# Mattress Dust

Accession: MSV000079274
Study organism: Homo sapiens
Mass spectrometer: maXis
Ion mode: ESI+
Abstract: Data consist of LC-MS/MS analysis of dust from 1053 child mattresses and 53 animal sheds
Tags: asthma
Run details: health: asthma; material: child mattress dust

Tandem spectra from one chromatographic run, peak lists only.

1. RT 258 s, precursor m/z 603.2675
m/z (Th)  rel. int.
209.047  5
227.057  39
228.060  5
245.067  47
246.068  5
263.078  35
415.161  100
416.166  20
417.167  5
433.174  4

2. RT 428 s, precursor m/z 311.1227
m/z (Th)  rel. int.
103.054  38
131.048  100
138.090  33
161.057  42
187.072  5
268.260  6

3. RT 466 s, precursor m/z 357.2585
m/z (Th)  rel. int.
282.277  5
296.291  38
297.295  11
357.257  100

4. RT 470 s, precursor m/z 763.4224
m/z (Th)  rel. int.
763.423  100

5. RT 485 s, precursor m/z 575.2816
m/z (Th)  rel. int.
455.335  10
575.281  100

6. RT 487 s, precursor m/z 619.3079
m/z (Th)  rel. int.
499.358  8
619.309  100

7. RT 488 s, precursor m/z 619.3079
m/z (Th)  rel. int.
499.356  10
539.353  3
617.363  3
619.307  100

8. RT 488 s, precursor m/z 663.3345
m/z (Th)  rel. int.
543.386  7
544.393  2
563.394  2
661.404  2
663.335  100

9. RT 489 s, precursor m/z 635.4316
m/z (Th)  rel. int.
133.088  3
177.109  3
371.224  2
556.439  3
635.432  100

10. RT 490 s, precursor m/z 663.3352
m/z (Th)  rel. int.
543.384  7
663.335  100

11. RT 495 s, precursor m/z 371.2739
m/z (Th)  rel. int.
283.260  5
310.310  16
311.309  9
354.334  4
355.337  3
371.274  100

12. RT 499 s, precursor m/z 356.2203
m/z (Th)  rel. int.
119.086  20
120.090  4
129.068  3
135.043  11
147.079  25
148.079  3
149.059  28
150.061  5
177.089  100
178.093  10

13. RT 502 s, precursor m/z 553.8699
m/z (Th)  rel. int.
133.085  18
144.077  9
166.087  23
177.113  13
221.137  10
333.185  13
375.196  11
377.200  10
551.350  100
552.354  18

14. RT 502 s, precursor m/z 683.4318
m/z (Th)  rel. int.
683.433  100

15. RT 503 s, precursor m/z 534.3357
m/z (Th)  rel. int.
133.084  10
144.074  4
177.109  6
221.135  3
289.161  6
333.187  6
377.216  4
479.242  3
531.826  5
534.334  100

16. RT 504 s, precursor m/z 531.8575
m/z (Th)  rel. int.
133.085  100
144.073  67
166.088  45
177.109  82
221.137  40
289.155  41
333.182  44
421.227  28
463.246  38
517.360  40

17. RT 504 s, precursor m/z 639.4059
m/z (Th)  rel. int.
513.254  3
639.406  100

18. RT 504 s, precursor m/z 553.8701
m/z (Th)  rel. int.
170.085  5
333.187  7
551.352  100
552.357  51

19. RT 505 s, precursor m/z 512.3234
m/z (Th)  rel. int.
133.085  3
166.088  7
177.109  7
289.159  5
333.183  5
375.192  3
377.215  8
463.256  5
509.319  7
512.323  100

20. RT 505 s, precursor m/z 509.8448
m/z (Th)  rel. int.
133.084  13
177.108  14
289.158  8
333.184  6
334.192  6
377.211  9
421.219  6
433.188  6
507.326  100
508.329  30

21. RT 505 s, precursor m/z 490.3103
m/z (Th)  rel. int.
133.084  10
144.075  8
166.086  4
177.111  6
289.157  5
333.185  8
385.261  3
481.259  3
487.297  4
490.309  100

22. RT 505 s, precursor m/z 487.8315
m/z (Th)  rel. int.
133.085  100
144.076  74
166.089  43
177.110  58
188.100  26
221.139  32
289.158  34
333.187  50
377.213  33
481.257  22

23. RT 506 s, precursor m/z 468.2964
m/z (Th)  rel. int.
133.085  9
177.110  6
289.162  4
333.190  4
377.214  4
385.179  5
465.287  4
465.790  8
466.289  4
468.295  100

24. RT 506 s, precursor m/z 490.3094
m/z (Th)  rel. int.
133.089  4
144.075  6
166.089  4
177.112  9
289.159  7
333.185  9
377.212  7
481.262  4
488.300  5
490.308  100

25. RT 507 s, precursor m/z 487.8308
m/z (Th)  rel. int.
133.085  65
144.074  50
166.089  33
177.111  100
289.156  41
333.185  45
375.186  30
377.216  32
485.339  27

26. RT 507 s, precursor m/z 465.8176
m/z (Th)  rel. int.
133.085  22
144.075  9
177.110  11
243.121  6
287.147  5
289.155  12
333.185  10
377.208  9
463.302  100
464.303  48

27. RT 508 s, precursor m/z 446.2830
m/z (Th)  rel. int.
133.085  4
144.074  5
177.109  7
289.157  5
333.178  8
334.186  7
377.216  6
443.273  7
443.768  6
446.283  100

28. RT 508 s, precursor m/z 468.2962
m/z (Th)  rel. int.
133.083  7
144.075  7
177.108  7
331.161  7
333.181  9
377.217  8
419.226  6
465.303  12
465.799  6
468.296  100

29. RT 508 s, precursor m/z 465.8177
m/z (Th)  rel. int.
111.043  2
127.035  3
156.077  2
177.110  4
333.187  3
337.160  4
338.164  3
377.191  2
463.301  100
464.305  54

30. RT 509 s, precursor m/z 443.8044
m/z (Th)  rel. int.
133.084  67
177.110  60
233.065  35
277.091  31
283.262  43
289.156  39
333.183  100
377.214  38
385.255  35
437.237  46

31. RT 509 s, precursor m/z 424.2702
m/z (Th)  rel. int.
133.086  12
177.112  14
251.078  8
324.326  13
333.183  8
385.175  14
421.258  14
421.766  10
424.268  100

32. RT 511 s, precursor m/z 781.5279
m/z (Th)  rel. int.
781.527  100

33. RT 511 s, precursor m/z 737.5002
m/z (Th)  rel. int.
737.502  100

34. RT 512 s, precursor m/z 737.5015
m/z (Th)  rel. int.
737.502  100
737.696  1

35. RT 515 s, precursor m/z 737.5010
m/z (Th)  rel. int.
649.443  5
737.503  100

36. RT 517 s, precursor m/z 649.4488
m/z (Th)  rel. int.
177.105  1
649.449  100

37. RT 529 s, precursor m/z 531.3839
m/z (Th)  rel. int.
530.357  4
531.384  100

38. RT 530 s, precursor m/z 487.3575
m/z (Th)  rel. int.
427.208  5
487.359  100

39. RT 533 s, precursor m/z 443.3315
m/z (Th)  rel. int.
309.276  5
443.332  100

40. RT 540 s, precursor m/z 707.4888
m/z (Th)  rel. int.
707.492  100

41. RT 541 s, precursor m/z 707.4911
m/z (Th)  rel. int.
706.531  3
707.490  100

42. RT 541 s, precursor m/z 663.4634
m/z (Th)  rel. int.
663.465  100

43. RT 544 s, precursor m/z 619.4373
m/z (Th)  rel. int.
538.222  1
619.438  100

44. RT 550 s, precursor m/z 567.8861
m/z (Th)  rel. int.
133.085  89
155.094  35
166.090  38
177.110  78
188.103  100
333.190  70
378.217  38

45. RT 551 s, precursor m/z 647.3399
m/z (Th)  rel. int.
184.076  4
527.381  4
528.389  3
647.340  100

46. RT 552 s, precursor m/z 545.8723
m/z (Th)  rel. int.
133.086  100
144.075  81
177.109  83
289.154  30
333.186  46
377.211  38
419.219  41
427.296  30

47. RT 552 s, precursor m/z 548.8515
m/z (Th)  rel. int.
144.075  9
166.087  10
333.182  12
421.230  9
546.357  9
548.852  100

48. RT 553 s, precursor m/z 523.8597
m/z (Th)  rel. int.
133.085  100
144.075  82
166.086  32
177.109  38
188.101  37
221.134  24
289.160  27
329.310  26
333.183  62
377.211  67

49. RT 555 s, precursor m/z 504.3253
m/z (Th)  rel. int.
133.086  9
144.075  5
166.089  7
177.108  5
178.115  3
333.186  4
377.212  6
391.187  4
501.312  3
504.324  100

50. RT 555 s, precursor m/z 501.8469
m/z (Th)  rel. int.
133.086  100
144.076  65
166.089  37
177.110  52
188.104  24
221.137  27
333.187  49
377.217  46
421.234  26
457.302  25

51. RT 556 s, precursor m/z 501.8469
m/z (Th)  rel. int.
133.085  100
144.077  86
166.085  55
177.112  96
221.132  39
289.158  50
333.186  98
377.214  66
419.213  41
481.270  56

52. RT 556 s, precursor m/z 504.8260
m/z (Th)  rel. int.
133.085  13
144.078  14
166.091  10
221.133  11
333.191  12
377.209  10
419.212  8
504.826  100

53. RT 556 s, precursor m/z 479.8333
m/z (Th)  rel. int.
131.069  29
133.084  100
144.079  62
166.087  44
177.110  91
289.158  44
333.185  75
377.215  33
435.220  43
437.237  51

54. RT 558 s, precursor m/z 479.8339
m/z (Th)  rel. int.
133.086  50
144.078  41
166.087  25
177.110  100
178.109  27
287.145  19
289.158  24
333.186  29
377.212  26
421.238  22

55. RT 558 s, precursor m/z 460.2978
m/z (Th)  rel. int.
133.086  5
144.077  4
166.089  4
177.110  5
333.183  4
377.210  5
421.230  4
460.298  100

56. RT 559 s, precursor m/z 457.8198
m/z (Th)  rel. int.
133.085  63
144.077  51
177.109  77
287.146  65
333.181  74
377.205  100
421.240  50
427.308  49

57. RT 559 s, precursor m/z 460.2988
m/z (Th)  rel. int.
133.087  7
166.089  5
177.111  9
289.158  5
333.188  12
377.218  10
457.788  5
460.298  100

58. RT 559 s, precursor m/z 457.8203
m/z (Th)  rel. int.
133.086  100
144.073  66
177.111  50
221.138  60
377.216  71
421.240  71
437.236  60

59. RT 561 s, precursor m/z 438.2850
m/z (Th)  rel. int.
133.085  11
159.113  12
438.283  100

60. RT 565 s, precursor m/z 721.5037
m/z (Th)  rel. int.
721.504  100
721.721  5
